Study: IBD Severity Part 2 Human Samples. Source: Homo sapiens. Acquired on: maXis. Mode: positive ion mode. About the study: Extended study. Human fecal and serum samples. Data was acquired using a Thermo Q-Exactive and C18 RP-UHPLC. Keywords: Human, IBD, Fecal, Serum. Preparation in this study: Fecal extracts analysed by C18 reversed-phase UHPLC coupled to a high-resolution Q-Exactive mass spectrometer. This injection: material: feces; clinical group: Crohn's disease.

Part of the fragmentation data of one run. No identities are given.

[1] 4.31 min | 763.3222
peak 140.0676 55;
peak 285.1278 60;
peak 299.1398 69;
peak 301.1564 56;
peak 390.1856 80;
peak 411.1731 59;
peak 420.1920 49;
peak 450.2268 48;
peak 462.2034 431;
peak 463.2072 359;
peak 464.2146 149;
peak 465.2242 47;
peak 500.2190 51;
peak 540.1382 48;
peak 565.1920 51;
peak 587.2899 999;
peak 588.2904 325;
peak 589.2906 182;
peak 608.3348 53;
peak 638.2277 250;
peak 639.2395 250;
peak 640.2664 97;
peak 641.2572 46;
peak 669.2410 47;
peak 745.3282 49;
peak 760.3304 72;
peak 763.3182 459

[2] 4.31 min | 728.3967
peak 129.0999 82;
peak 159.0300 49;
peak 166.0832 60;
peak 180.0989 49;
peak 203.1030 50;
peak 211.1447 63;
peak 235.1138 49;
peak 242.1159 88;
peak 263.1367 69;
peak 303.1427 54;
peak 308.1226 56;
peak 377.1741 49;
peak 418.7394 49;
peak 474.2264 118;
peak 502.2278 227;
peak 519.2634 127;
peak 587.3156 226;
peak 600.2689 68;
peak 615.3080 313;
peak 616.3218 137;
peak 700.4072 327;
peak 701.4077 106;
peak 728.3968 999

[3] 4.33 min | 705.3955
peak 70.0640 50;
peak 83.0589 38;
peak 113.0737 30;
peak 180.1025 32;
peak 217.1175 999;
peak 218.1178 95;
peak 303.1699 129;
peak 316.1897 137;
peak 343.2342 65;
peak 344.2362 35;
peak 579.2808 37;
peak 597.3434 48;
peak 644.0088 122;
peak 645.0142 37;
peak 702.3495 451;
peak 703.3569 161

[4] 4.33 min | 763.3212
peak 120.0785 41;
peak 226.9505 37;
peak 297.1273 49;
peak 303.1708 109;
peak 360.1638 41;
peak 391.1839 38;
peak 404.1985 71;
peak 419.2200 71;
peak 449.2142 50;
peak 462.2034 361;
peak 463.2083 445;
peak 464.2109 141;
peak 465.2182 86;
peak 466.2316 41;
peak 552.7838 36;
peak 587.2854 999;
peak 588.2862 229;
peak 589.2985 84;
peak 622.0305 44;
peak 638.2354 99;
peak 639.2438 239;
peak 640.2539 171;
peak 641.2526 66;
peak 644.0070 40;
peak 763.3185 348

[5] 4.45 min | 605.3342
peak 124.0734 58;
peak 180.1009 999;
peak 297.1521 41;
peak 302.1584 45;
peak 303.1694 356;
peak 304.1773 42;
peak 317.1432 84;
peak 343.1638 47;
peak 357.1810 971;
peak 358.1843 191;
peak 359.1825 43;
peak 411.2158 77;
peak 450.2369 55;
peak 465.2434 40;
peak 468.2322 40;
peak 469.0884 49;
peak 480.2528 63;
peak 481.2594 52;
peak 482.2589 58;
peak 484.2446 81;
peak 486.2509 44;
peak 488.2532 43;
peak 511.1944 54;
peak 544.3026 42;
peak 603.2794 47;
peak 603.3387 53;
peak 605.3297 196

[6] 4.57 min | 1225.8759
peak 355.2629 293;
peak 356.2654 69;
peak 373.2731 999;
peak 374.2767 267;
peak 375.2788 36;
peak 391.2838 391;
peak 392.2873 93;
peak 781.5635 55;
peak 799.5728 235;
peak 800.5776 125;
peak 817.5830 686;
peak 818.5870 365;
peak 819.5894 108

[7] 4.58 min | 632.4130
peak 337.2490 48;
peak 355.2628 999;
peak 356.2649 276;
peak 357.2708 39;
peak 373.2727 419;
peak 374.2778 126;
peak 419.2648 31;
peak 428.2664 41;
peak 447.2425 58;
peak 465.2514 69;
peak 623.4037 30;
peak 632.4094 57

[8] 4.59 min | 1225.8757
peak 355.2628 230;
peak 356.2658 46;
peak 373.2733 999;
peak 374.2765 218;
peak 391.2833 367;
peak 392.2889 75;
peak 781.5618 52;
peak 782.5662 31;
peak 799.5715 260;
peak 800.5787 136;
peak 817.5818 722;
peak 818.5865 409;
peak 819.5922 119

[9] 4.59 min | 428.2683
peak 161.1334 39;
peak 213.1620 51;
peak 319.2426 36;
peak 337.2525 102;
peak 355.2635 999;
peak 356.2667 251;
peak 373.2739 110;
peak 374.2764 63;
peak 411.2191 128;
peak 412.2210 36;
peak 426.2646 44

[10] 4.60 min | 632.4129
peak 337.2520 83;
peak 355.2619 999;
peak 356.2654 285;
peak 357.2664 32;
peak 373.2724 506;
peak 374.2756 130;
peak 389.2628 31;
peak 410.2524 39;
peak 428.2652 83;
peak 429.2296 46;
peak 447.2440 83;
peak 465.2491 48;
peak 632.4083 70

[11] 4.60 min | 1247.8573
peak 373.2731 64;
peak 429.2581 61;
peak 431.1145 35;
peak 431.2773 798;
peak 432.2793 186;
peak 433.2906 62;
peak 449.2864 116;
peak 632.4122 40;
peak 837.5569 45;
peak 839.4033 68;
peak 839.5640 999;
peak 840.5702 542;
peak 841.5750 171;
peak 842.5852 62

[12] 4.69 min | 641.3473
peak 146.1201 92;
peak 187.1435 91;
peak 217.1174 999;
peak 292.1742 98;
peak 303.1667 142;
peak 413.1453 82;
peak 460.2522 111;
peak 507.2496 98;
peak 516.1974 91;
peak 516.2365 227;
peak 593.3094 94;
peak 623.3624 102;
peak 639.3060 84

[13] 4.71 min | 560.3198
peak 70.0663 49;
peak 144.0955 55;
peak 162.1129 52;
peak 299.1328 64;
peak 409.2021 50;
peak 413.2642 108;
peak 443.2856 102;
peak 479.2284 62;
peak 501.9312 65;
peak 542.3093 92;
peak 543.3214 57;
peak 560.3221 999

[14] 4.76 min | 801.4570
peak 179.0459 71;
peak 180.1017 135;
peak 209.1271 129;
peak 303.1720 743;
peak 304.1761 172;
peak 318.1670 55;
peak 325.1169 130;
peak 374.2069 257;
peak 387.2116 232;
peak 499.2913 260;
peak 500.2927 99;
peak 511.2892 999;
peak 512.2946 388;
peak 515.2952 55;
peak 657.1975 55;
peak 677.3760 59

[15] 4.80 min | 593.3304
peak 140.0650 30;
peak 162.1113 29;
peak 177.1179 18;
peak 200.0451 18;
peak 280.0894 19;
peak 307.1537 23;
peak 343.1646 384;
peak 344.1648 103;
peak 345.1721 20;
peak 375.2784 31;
peak 411.2201 22;
peak 431.2750 56;
peak 437.2383 26;
peak 447.2414 19;
peak 465.2088 34;
peak 465.2473 22;
peak 466.2267 67;
peak 467.2408 52;
peak 468.2397 24;
peak 499.2689 19;
peak 517.2656 21;
peak 590.3142 28;
peak 591.2764 24;
peak 591.3203 115;
peak 593.3304 999

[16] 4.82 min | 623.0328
peak 289.9398 56;
peak 291.9378 38;
peak 331.9540 61;
peak 351.9583 83;
peak 353.9499 45;
peak 393.9697 166;
peak 413.9802 91;
peak 415.9721 104;
peak 455.9879 190;
peak 457.9814 55;
peak 475.9924 169;
peak 477.9884 331;
peak 540.0052 840;
peak 541.0042 111;
peak 558.0160 327;
peak 623.0327 999

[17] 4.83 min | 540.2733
peak 103.0386 41;
peak 162.1111 999;
peak 163.1140 70;
peak 337.1572 59;
peak 379.1680 41;
peak 479.2053 91;
peak 481.1999 103

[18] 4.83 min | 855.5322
peak 357.1514 36;
peak 381.1895 39;
peak 401.2759 90;
peak 414.2957 63;
peak 447.1710 42;
peak 447.2327 64;
peak 447.2719 311;
peak 448.2721 120;
peak 449.2654 37;
peak 465.2497 91;
peak 479.2233 38;
peak 483.2543 75;
peak 543.6853 40;
peak 588.7949 41;
peak 651.2005 37;
peak 651.3811 38;
peak 852.4760 39;
peak 855.5303 999

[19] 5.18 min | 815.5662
peak 353.2485 33;
peak 355.2629 560;
peak 356.2658 142;
peak 371.2571 150;
peak 372.2612 45;
peak 373.2729 999;
peak 374.2769 210;
peak 391.2839 43

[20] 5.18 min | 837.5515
peak 355.2624 99;
peak 373.2731 164;
peak 374.2771 54;
peak 426.3205 79;
peak 429.2612 395;
peak 430.2629 96;
peak 431.2763 999;
peak 432.2800 251;
peak 433.2818 31;
peak 449.2867 82

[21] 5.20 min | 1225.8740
peak 355.2632 82;
peak 373.2739 347;
peak 374.2775 86;
peak 391.2843 53;
peak 799.5744 125;
peak 800.5779 66;
peak 817.5852 999;
peak 818.5883 626;
peak 819.5916 167

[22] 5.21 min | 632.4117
peak 337.2521 37;
peak 355.2630 999;
peak 356.2672 258;
peak 357.2702 38;
peak 373.2736 432;
peak 374.2768 127;
peak 410.2570 50;
peak 410.7605 30;
peak 419.2625 43;
peak 428.2691 66;
peak 428.7702 41;
peak 437.2723 69;
peak 437.7740 40;
peak 447.2422 73;
peak 465.2537 126;
peak 466.2568 32;
peak 483.2625 37;
peak 632.4139 32

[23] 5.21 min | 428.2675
peak 245.1531 34;
peak 337.2534 36;
peak 355.2631 999;
peak 356.2667 264;
peak 357.2701 40;
peak 373.2743 83

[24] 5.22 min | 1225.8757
peak 355.2630 85;
peak 373.2739 346;
peak 374.2772 87;
peak 391.2840 51;
peak 799.5740 121;
peak 800.5770 61;
peak 817.5848 999;
peak 818.5881 590;
peak 819.5906 160

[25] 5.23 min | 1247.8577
peak 373.2741 31;
peak 426.3212 30;
peak 431.2772 237;
peak 432.2809 67;
peak 632.4129 60;
peak 632.9147 43;
peak 817.5848 71;
peak 818.5884 69;
peak 836.5570 30;
peak 839.5664 999;
peak 840.5698 516;
peak 841.5732 144;
peak 855.5325 54

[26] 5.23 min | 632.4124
peak 337.2518 31;
peak 355.2626 999;
peak 356.2664 270;
peak 373.2736 432;
peak 374.2776 103;
peak 410.2563 43;
peak 410.7595 30;
peak 419.2619 44;
peak 419.7641 32;
peak 428.2675 69;
peak 431.2762 50;
peak 437.2726 56;
peak 447.2434 54;
peak 465.2532 121;
peak 632.4123 38

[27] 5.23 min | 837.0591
peak 355.2629 48;
peak 373.2734 129;
peak 374.2773 31;
peak 426.3212 142;
peak 427.3251 40;
peak 431.2772 999;
peak 432.2804 197;
peak 449.2867 57;
peak 632.4125 134;
peak 632.9147 111;
peak 633.4171 43;
peak 817.5844 81;
peak 818.5878 47

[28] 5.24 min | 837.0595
peak 355.2621 52;
peak 373.2730 126;
peak 374.2769 32;
peak 426.3210 140;
peak 427.3242 37;
peak 431.2766 999;
peak 432.2802 203;
peak 449.2874 53;
peak 632.4122 129;
peak 632.9138 99;
peak 633.4153 46;
peak 817.5841 82;
peak 818.5884 41

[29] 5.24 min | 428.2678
peak 245.1528 42;
peak 337.2516 30;
peak 355.2627 999;
peak 356.2660 258;
peak 373.2729 91

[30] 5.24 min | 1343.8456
peak 839.5660 999;
peak 840.5691 541;
peak 841.5725 135

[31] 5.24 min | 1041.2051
peak 355.2615 35;
peak 373.2741 113;
peak 374.2800 34;
peak 623.9078 31;
peak 632.4128 999;
peak 632.9136 758;
peak 633.4147 337;
peak 633.9195 113;
peak 634.4089 35;
peak 637.2823 40;
peak 817.5840 530;
peak 818.5904 212;
peak 819.5980 63;
peak 836.5573 554;
peak 837.0585 469;
peak 837.5590 285;
peak 838.0632 144;
peak 838.5671 61;
peak 855.5322 512;
peak 856.5352 229;
peak 857.5359 66

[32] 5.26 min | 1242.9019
peak 373.2736 47;
peak 426.3212 231;
peak 427.3262 70;
peak 431.2764 277;
peak 432.2828 43;
peak 632.4101 43;
peak 632.9108 51;
peak 817.5846 362;
peak 818.5825 163;
peak 819.5926 65;
peak 834.6091 132;
peak 835.6148 71;
peak 839.5648 999;
peak 840.5681 360;
peak 841.5714 43;
peak 855.5297 53

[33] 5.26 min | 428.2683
peak 161.1311 30;
peak 213.1625 31;
peak 245.1530 50;
peak 337.2515 40;
peak 355.2624 999;
peak 356.2647 258;
peak 357.2702 34;
peak 373.2729 84

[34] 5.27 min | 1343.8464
peak 431.2761 56;
peak 839.5634 999;
peak 840.5668 548;
peak 841.5685 188;
peak 842.5698 44

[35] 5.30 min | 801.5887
peak 227.1538 51;
peak 303.1667 45;
peak 355.2619 999;
peak 356.2639 399;
peak 357.2731 126;
peak 373.2705 378;
peak 374.2783 129;
peak 377.2810 45;
peak 391.2810 45;
peak 420.9022 44;
peak 470.1462 58;
peak 611.1934 45;
peak 627.2437 57;
peak 632.3026 52;
peak 645.2668 104;
peak 663.2736 49;
peak 671.9145 45;
peak 682.0911 48

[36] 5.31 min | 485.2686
peak 85.0269 37;
peak 102.0902 30;
peak 103.0378 67;
peak 162.1111 999;
peak 163.1145 113;
peak 324.1642 50;
peak 342.1715 37;
peak 426.1935 97;
peak 427.1963 31;
peak 447.2430 47;
peak 465.2511 31

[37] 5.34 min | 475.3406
peak 80.9458 79;
peak 109.1000 43;
peak 111.0434 52;
peak 157.0982 47;
peak 161.0940 40;
peak 173.1334 39;
peak 282.9310 36;
peak 299.1332 37;
peak 395.2255 566;
peak 396.2303 134;
peak 413.1797 37;
peak 413.2331 767;
peak 414.2383 247;
peak 431.2466 999;
peak 432.2512 508;
peak 447.2320 35;
peak 449.2560 619;
peak 450.2593 40;
peak 451.2653 45;
peak 458.2809 36;
peak 467.2705 280;
peak 468.2750 170;
peak 472.3000 100;
peak 473.3110 58;
peak 475.3394 798

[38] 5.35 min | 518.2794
peak 395.2253 259;
peak 396.2264 90;
peak 413.2364 515;
peak 414.2422 136;
peak 431.2468 988;
peak 432.2495 332;
peak 433.2507 43;
peak 449.2575 740;
peak 450.2606 198;
peak 451.2527 65;
peak 467.2678 999;
peak 468.2701 313;
peak 469.2754 49

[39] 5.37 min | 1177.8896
peak 357.2783 999;
peak 358.2816 247;
peak 359.2832 39;
peak 375.2884 313;
peak 376.2924 76;
peak 749.5734 49;
peak 767.5819 37

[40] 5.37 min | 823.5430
peak 303.1689 30;
peak 355.2675 24;
peak 357.2792 438;
peak 358.2814 159;
peak 367.2425 35;
peak 413.2363 113;
peak 414.2390 45;
peak 431.2530 373;
peak 431.2724 449;
peak 432.2458 98;
peak 432.2780 161;
peak 433.2856 45;
peak 449.2592 409;
peak 450.2602 143;
peak 467.2667 757;
peak 468.2720 208;
peak 469.2771 38;
peak 485.2744 52;
peak 770.5090 33;
peak 787.5148 115;
peak 788.5194 54;
peak 805.5304 122;
peak 806.5339 76;
peak 807.5354 29;
peak 823.5408 999

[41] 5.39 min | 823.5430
peak 195.1373 32;
peak 303.1699 46;
peak 357.2789 177;
peak 358.2809 121;
peak 367.2429 189;
peak 368.2506 60;
peak 369.2577 42;
peak 413.2344 148;
peak 414.2361 85;
peak 415.2889 36;
peak 431.2475 412;
peak 431.2734 407;
peak 432.2549 105;
peak 432.2783 129;
peak 433.2836 39;
peak 449.2556 417;
peak 450.2799 90;
peak 451.2610 40;
peak 467.2664 999;
peak 468.2700 268;
peak 485.2781 44;
peak 533.1373 31;
peak 631.2740 49;
peak 787.5099 55;
peak 788.5264 31;
peak 805.5419 124;
peak 806.5355 76;
peak 823.5390 967

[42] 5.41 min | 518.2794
peak 145.0991 43;
peak 395.2261 303;
peak 396.2303 67;
peak 401.3416 64;
peak 413.2354 516;
peak 414.2360 94;
peak 431.2470 924;
peak 432.2484 240;
peak 433.2425 47;
peak 449.2556 736;
peak 450.2638 104;
peak 467.2666 999;
peak 468.2682 226;
peak 469.2656 55;
peak 471.2576 31;
peak 485.2777 59;
peak 515.3600 33

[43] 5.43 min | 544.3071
peak 162.1111 999;
peak 163.1155 104;
peak 341.1901 69;
peak 383.1956 54;
peak 417.2019 36;
peak 485.2339 115

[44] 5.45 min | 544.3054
peak 142.9362 35;
peak 162.1114 999;
peak 163.1141 105;
peak 199.0322 31;
peak 343.1730 43;
peak 356.1755 30;
peak 357.1822 31;
peak 358.1865 82;
peak 383.1981 44;
peak 416.1992 138;
peak 417.2001 101;
peak 418.2104 135;
peak 440.0073 31;
peak 485.2291 78

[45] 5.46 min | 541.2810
peak 140.0657 47;
peak 142.9362 92;
peak 162.1114 999;
peak 219.1371 50;
peak 250.9492 41;
peak 303.1201 40;
peak 319.0668 49;
peak 342.1959 42;
peak 343.1703 67;
peak 344.1765 130;
peak 357.1850 42;
peak 358.1947 315;
peak 359.1911 60;
peak 364.2476 58;
peak 373.2084 68;
peak 402.1895 92;
peak 404.1883 43;
peak 416.1938 417;
peak 417.2009 400;
peak 418.2147 88;
peak 441.3363 98;
peak 443.3372 54;
peak 447.2393 39;
peak 459.3446 538;
peak 460.3469 203;
peak 466.8660 39;
peak 485.2317 105;
peak 541.2862 48

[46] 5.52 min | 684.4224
peak 130.0847 66;
peak 144.0981 87;
peak 162.1121 999;
peak 180.1003 229;
peak 303.1732 225;
peak 304.1801 91;
peak 323.1686 51;
peak 382.2599 150;
peak 498.2470 83;
peak 500.2632 62;
peak 501.2632 92;
peak 513.4651 61;
peak 559.0416 52;
peak 682.4062 153;
peak 684.4230 652

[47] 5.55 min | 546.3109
peak 157.0769 47;
peak 299.1348 53;
peak 382.3204 56;
peak 484.3144 75;
peak 502.3202 106;
peak 513.2856 44;
peak 528.2994 198;
peak 543.3596 51;
peak 544.3080 76;
peak 544.3627 137;
peak 546.3087 999

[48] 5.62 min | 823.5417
peak 392.7228 38;
peak 413.2342 74;
peak 429.2282 230;
peak 431.1883 40;
peak 431.2426 200;
peak 432.2845 65;
peak 447.2415 256;
peak 448.2418 51;
peak 449.2582 201;
peak 450.2665 37;
peak 465.2480 117;
peak 466.2579 58;
peak 467.2623 267;
peak 468.2688 63;
peak 541.2664 46;
peak 787.5198 67;
peak 805.5259 199;
peak 806.5382 158;
peak 821.5294 288;
peak 823.5419 999

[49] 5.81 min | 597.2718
peak 155.0088 48;
peak 162.0555 57;
peak 162.1108 170;
peak 208.0612 69;
peak 227.1204 47;
peak 269.1367 44;
peak 271.1130 49;
peak 279.1167 82;
peak 297.1218 639;
peak 298.1353 56;
peak 299.1394 168;
peak 311.1360 854;
peak 312.1411 165;
peak 313.1477 51;
peak 355.2639 134;
peak 402.1926 54;
peak 437.1904 46;
peak 438.1943 83;
peak 466.2318 44;
peak 523.2305 66;
peak 547.2266 48;
peak 569.2897 54;
peak 580.2695 53;
peak 581.2482 52;
peak 595.3453 56;
peak 597.2728 999

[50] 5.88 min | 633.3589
peak 85.0269 113;
peak 107.0823 125;
peak 119.0836 175;
peak 165.0908 93;
peak 189.1631 97;
peak 193.1181 68;
peak 213.1746 58;
peak 215.1774 59;
peak 239.0869 61;
peak 239.1248 64;
peak 275.2043 67;
peak 276.1990 70;
peak 357.2759 999;
peak 358.2803 196;
peak 376.2153 65;
peak 411.2055 165;
peak 413.2232 70;
peak 431.2408 120;
peak 432.2760 56;
peak 433.2495 71;
peak 434.2398 61;
peak 441.2519 66;
peak 449.2602 216;
peak 450.2574 159;
peak 467.2683 130;
peak 479.1844 73;
peak 576.3638 76;
peak 633.3602 357

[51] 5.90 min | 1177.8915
peak 357.2787 999;
peak 358.2819 310;
peak 359.2848 41;
peak 375.2890 460;
peak 376.2926 122;
peak 393.2997 117;
peak 749.5723 73;
peak 750.5757 35;
peak 767.5832 39;
peak 785.5939 399;
peak 786.5969 220;
peak 787.6012 63
